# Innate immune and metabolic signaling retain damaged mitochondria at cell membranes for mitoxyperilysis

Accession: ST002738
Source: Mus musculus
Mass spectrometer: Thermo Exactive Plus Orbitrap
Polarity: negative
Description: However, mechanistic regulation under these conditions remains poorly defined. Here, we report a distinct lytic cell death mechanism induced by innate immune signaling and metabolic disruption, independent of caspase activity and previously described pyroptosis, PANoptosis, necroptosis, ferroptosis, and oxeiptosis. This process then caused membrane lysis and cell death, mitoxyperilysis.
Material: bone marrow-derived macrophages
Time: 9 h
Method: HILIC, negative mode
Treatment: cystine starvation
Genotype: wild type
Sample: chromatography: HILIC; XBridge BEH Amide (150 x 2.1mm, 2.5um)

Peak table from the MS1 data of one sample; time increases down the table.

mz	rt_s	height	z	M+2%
259.0391	714	6.0e4	-	-
195.9761	714	5.5e4	-	-
172.0050	714	5.1e4	-	-
250.9813	714	4.8e4	-	-
366.1437	714	3.7e4	-	-
113.0608	714	3.5e4	-	-
112.0153	714	3.5e4	-	-
701.5146	714	3.3e4	-	-
158.9391	717	1.2e5	-	-
180.0336	719	3.5e5	-	-
390.1702	719	2.0e5	-	-
192.0336	719	1.9e5	-	-
462.1279	719	1.8e5	-	-
92.0252	719	1.5e5	-	-
463.2195	719	1.2e5	-	-
169.8337	719	1.0e5	-	-
406.0398	719	8.9e4	-	-
187.0612	719	7.1e4	-	-
432.1809	719	6.3e4	-	-
111.0088	719	6.1e4	-	-
356.0909	719	5.9e4	-	-
278.9151	719	5.7e4	-	-
171.8320	719	5.7e4	-	-
96.9696	719	5.7e4	-	-
215.1288	719	5.5e4	-	-
181.0004	719	5.5e4	-	-
278.9890	719	3.6e4	-	-
136.0282	722	9.7e5	1	-
460.1312	722	6.9e5	-	-
557.3099	722	4.7e5	1	-
144.0666	722	4.7e5	-	-
152.8837	722	2.8e5	-	-
486.2568	722	1.4e5	-	-
265.0745	722	1.1e5	-	-
129.0921	722	1.1e5	-	-
281.2485	722	1.0e5	-	-
154.8808	722	8.7e4	-	-
252.9453	722	4.7e4	-	-
280.0361	724	9.1e5	-	-
200.0564	724	7.9e5	1	-
